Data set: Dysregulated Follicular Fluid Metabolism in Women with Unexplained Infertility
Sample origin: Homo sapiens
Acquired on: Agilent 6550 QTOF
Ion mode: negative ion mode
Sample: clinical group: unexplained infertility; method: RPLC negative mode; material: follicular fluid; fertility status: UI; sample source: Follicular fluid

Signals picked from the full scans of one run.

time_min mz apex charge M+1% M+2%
2.75 208.9327 1.6e3 - - -
2.75 218.9870 4.4e2 - - -
2.76 168.9489 4.5e2 - - -
2.76 160.9130 3.7e2 - - -
2.76 226.9925 3.5e2 - - -
2.78 346.8889 1.3e3 - - -
2.78 198.9523 6.8e2 - - -
2.78 262.7802 5.6e2 - - -
2.78 268.7992 5.6e2 - - -
2.78 180.9874 5.5e2 - - -
2.78 163.0004 5.3e2 - - -
2.78 408.8991 4.9e2 - - -
2.80 230.9842 6.0e2 - - -
2.80 187.0971 4.6e2 - - -
2.83 232.9215 9.4e2 - - -
2.83 155.9094 4.1e2 - - -
2.83 182.9536 3.4e2 - - -
2.85 381.0747 4.5e2 - - -
2.85 358.9908 4.3e2 - - -
2.86 154.9469 7.9e2 - - -
2.86 173.8409 7.3e2 - - -
2.86 264.7800 5.2e2 - - -
2.86 253.8258 4.5e2 - - -
2.86 270.9809 4.0e2 - - -
2.86 308.9963 2.8e2 - - -
2.90 192.9282 5.8e2 - - -
2.90 186.8727 4.7e2 - - -
2.90 310.9121 4.0e2 - - -
2.90 178.9943 3.1e2 - - -
2.90 202.8015 3.0e2 - - -
2.92 187.0026 4.8e2 - - -
2.92 126.9022 4.3e2 - - -
2.92 332.9996 3.9e2 - - -
2.92 209.9337 2.6e2 - - -
2.93 210.8991 8.6e2 - - -
2.93 152.8827 6.2e2 - - -
2.93 258.9196 5.5e2 - - -
2.93 266.9891 5.0e2 - - -
2.93 358.9950 4.7e2 - - -
2.93 256.7691 4.5e2 - - -
2.95 230.9857 6.4e2 - - -
2.95 258.8182 5.6e2 - - -
2.95 377.0853 3.9e2 - - -
2.98 228.9891 7.0e2 - - -
2.98 177.8426 4.9e2 - - -
2.98 302.9882 3.7e2 - - -
2.98 230.9013 2.3e2 - - -
3.00 218.9277 4.7e2 - - -
3.00 142.9484 4.0e2 - - -
3.02 316.8756 4.4e2 - - -
3.02 112.9056 3.8e2 - - -
3.03 154.9513 1.1e3 - - -
3.03 155.9076 3.7e2 - - -
3.03 318.9934 3.5e2 - - -
3.03 240.9928 3.5e2 - - -
3.05 223.8384 1.1e3 - - -
3.05 252.9422 3.3e2 - - -
3.09 220.9854 6.1e2 - - -
3.09 165.8363 5.6e2 - - -
3.09 272.9061 3.5e2 - - -
3.09 306.9992 3.4e2 - - -
3.10 194.9280 5.6e2 - - -
3.12 157.9075 4.9e2 - - -
3.12 322.9935 3.8e2 - - -
3.12 299.0181 2.9e2 - - -
3.14 407.9001 5.2e2 - - -
3.14 254.7690 2.7e2 - - -
3.17 280.9844 5.9e2 - - -
3.17 266.9854 5.3e2 - - -
3.17 313.8778 5.1e2 - - -
3.17 292.9850 4.9e2 - - -
3.17 148.8898 3.9e2 - - -
3.17 296.9951 3.6e2 - - -
3.19 234.9297 9.1e2 - - -
3.19 256.8215 6.4e2 - - -
3.19 210.9987 4.2e2 - - -
3.19 128.0328 3.7e2 - - -
3.19 336.9896 3.6e2 - - -
3.20 172.9250 1.3e3 - - -
3.20 262.7822 6.1e2 - - -
3.20 286.9915 4.6e2 - - -
3.20 202.9945 4.1e2 - - -
3.20 173.8375 4.1e2 - - -
3.22 208.9027 8.9e2 - - -
3.22 268.8000 4.8e2 - - -
3.22 142.9461 4.6e2 - - -
3.22 112.9018 4.6e2 - - -
3.22 297.8215 3.7e2 - - -
3.22 187.0593 3.6e2 - - -
3.24 330.9186 2.7e3 - - -
3.24 311.8817 5.3e2 - - -
3.24 318.9861 4.3e2 - - -
3.27 245.0928 4.4e2 - - -
3.27 314.9881 3.1e2 - - -
3.29 174.9203 1.0e3 - - -
3.29 112.9047 5.4e2 - - -
3.29 220.9835 5.3e2 - - -
3.29 187.0020 4.7e2 - - -
3.31 186.0543 2.7e3 - - -
3.31 242.9868 8.7e2 - - -
3.31 204.9893 6.2e2 - - -
3.31 281.1043 5.3e2 - - -
3.31 218.9870 5.0e2 - - -
3.31 341.0013 4.1e2 - - -
3.32 173.8411 5.0e2 - - -
3.32 126.9022 3.2e2 - - -
3.34 331.9190 6.1e2 - - -
3.34 160.9144 5.8e2 - - -
3.34 163.0005 4.3e2 - - -
3.34 390.9974 3.1e2 - - -
3.36 209.0927 3.2e3 - - -
3.36 136.8624 7.3e2 - - -
3.36 175.8389 5.8e2 - - -
3.36 256.7663 5.7e2 - - -
3.36 258.9210 5.5e2 - - -
3.36 286.9965 5.2e2 - - -
3.36 270.7959 3.9e2 - - -
3.36 232.9816 3.2e2 - - -
3.36 209.9317 2.7e2 - - -
3.37 177.8431 5.5e2 - - -
3.37 154.9911 5.2e2 - - -
3.37 212.8920 2.7e2 - - -
3.39 267.0521 5.1e2 - - -
3.39 300.9889 4.1e2 - - -
3.39 164.9261 4.0e2 - - -
3.39 126.9043 3.6e2 - - -
3.39 244.9896 3.6e2 - - -
3.39 168.9893 3.4e2 - - -
3.41 230.9870 7.4e2 - - -
3.41 176.9966 4.0e2 - - -
3.41 316.8777 3.9e2 - - -
3.41 304.9837 3.7e2 - - -
3.41 339.0069 3.1e2 - - -
3.42 185.1171 5.2e2 - - -
3.46 316.8746 4.3e2 - - -
3.46 314.9867 2.6e2 - - -
3.50 222.8414 7.2e2 - - -
3.50 115.9193 5.5e2 - - -
3.50 236.9971 4.5e2 - - -
3.50 268.9096 3.3e2 - - -
3.52 154.9471 1.0e3 - - -
3.52 152.8814 8.5e2 - - -
3.52 310.8803 6.1e2 - - -
3.52 218.9310 4.5e2 - - -
3.52 272.9057 4.3e2 - - -
3.52 322.9992 3.5e2 - - -
3.53 210.9305 9.9e2 - - -
3.53 178.9933 4.8e2 - - -
3.53 169.0119 4.2e2 - - -
3.53 259.0010 3.9e2 - - -
3.55 308.9968 4.6e2 - - -
3.57 172.8397 3.6e3 - - -
3.57 208.9325 1.9e3 - - -
3.57 172.9564 9.3e2 - - -
3.57 190.8898 5.5e2 - - -
3.57 187.0590 5.0e2 - - -
3.57 260.7862 4.9e2 - - -
3.57 146.9872 3.9e2 - - -
3.57 341.0000 3.3e2 - - -
3.58 206.9888 3.5e2 - - -
3.60 232.9235 1.3e3 - - -
3.60 134.9167 6.5e2 - - -
3.60 408.9000 6.0e2 - - -
3.60 224.9943 4.6e2 - - -
3.60 278.9875 4.3e2 - - -
3.60 261.8111 4.2e2 - - -
3.62 203.7974 1.2e3 - - -
3.62 180.9889 8.5e2 - - -
3.62 184.8737 8.1e2 - - -
3.62 175.8353 4.9e2 - - -
3.62 291.0055 3.9e2 - - -
3.62 274.9895 3.6e2 - - -
3.65 208.9025 8.0e2 - - -
3.65 218.9874 5.6e2 - - -
3.65 208.9860 5.6e2 - - -
3.65 187.0011 5.4e2 - - -
3.65 230.9030 5.4e2 - - -
3.65 141.8678 4.6e2 - - -
3.65 186.8720 4.4e2 - - -
3.65 168.9477 3.2e2 - - -
3.67 407.8978 5.3e2 - - -
3.67 358.9921 4.1e2 - - -
3.67 282.9789 4.0e2 - - -
3.69 228.9890 5.4e2 - - -
3.69 170.9841 4.9e2 - - -
3.69 268.7967 4.5e2 - - -
3.69 336.9915 4.2e2 - - -
3.69 194.9284 4.2e2 - - -
3.69 236.9943 3.7e2 - - -
3.69 112.9843 3.4e2 - - -
3.70 157.9070 6.1e2 - - -
3.70 164.9257 4.6e2 - - -
3.70 252.9419 4.4e2 - - -
3.70 218.9288 3.9e2 - - -
3.70 226.9940 3.5e2 - - -
3.72 254.9382 6.1e2 - - -
3.72 264.7797 4.1e2 - - -
3.72 252.9926 3.7e2 - - -
3.74 192.9308 1.1e3 - - -
3.74 256.8232 7.5e2 - - -
